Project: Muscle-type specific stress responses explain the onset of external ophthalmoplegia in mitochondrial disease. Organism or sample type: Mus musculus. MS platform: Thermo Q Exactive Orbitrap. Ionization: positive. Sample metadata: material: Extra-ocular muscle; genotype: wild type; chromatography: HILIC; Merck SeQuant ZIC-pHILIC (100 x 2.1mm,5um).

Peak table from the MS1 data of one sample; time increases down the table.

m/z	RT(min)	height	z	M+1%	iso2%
256.263	21.37	1.9e5	1	18	-
172.170	21.37	1.4e5	-	-	-
200.201	21.37	1.1e5	-	-	-
220.170	21.37	9.7e4	-	-	-
226.123	21.39	1.7e5	-	-	-
366.373	21.41	1.4e5	1	28	-
122.096	21.45	1.3e5	-	-	-
163.123	21.45	8.2e4	-	-	-
132.077	21.47	1.7e6	-	-	-
404.187	21.47	2.4e5	1	24	-
198.185	21.53	7.7e5	1	12	-
222.103	21.53	3.0e5	1	16	-
264.124	21.53	1.5e5	-	-	-
83.060	21.55	1.9e6	-	-	-
158.096	21.59	6.2e5	1	11	-
160.112	21.65	8.8e4	-	-	-
203.184	21.67	1.0e5	-	-	-
104.071	21.73	1.5e6	-	-	-
88.076	21.73	8.2e5	-	-	-
82.053	21.73	7.5e5	-	-	-
213.102	21.73	1.2e5	-	-	-
233.111	21.75	2.4e5	-	-	-
198.128	21.87	1.9e5	-	-	-
202.180	21.91	8.8e5	-	-	-
83.060	21.93	2.0e6	-	-	-
300.992	21.97	2.0e5	1	14	16
288.150	21.97	1.2e5	1	26	-
82.053	22.07	8.9e5	-	-	-
104.071	22.09	1.4e6	-	-	-
83.060	22.17	2.0e6	-	-	-
114.066	22.43	1.5e6	-	-	-
104.071	22.43	1.3e6	-	-	-
212.091	22.47	8.6e4	-	-	-
114.066	22.59	1.8e6	-	-	-
104.071	22.59	1.7e6	-	-	-
104.071	22.77	1.2e6	-	-	-
74.098	22.91	1.1e5	-	-	-
114.066	23.17	1.5e6	-	-	-
104.071	23.17	1.2e6	-	-	-
104.071	23.57	1.2e6	-	-	-
104.071	23.69	1.1e6	-	-	-
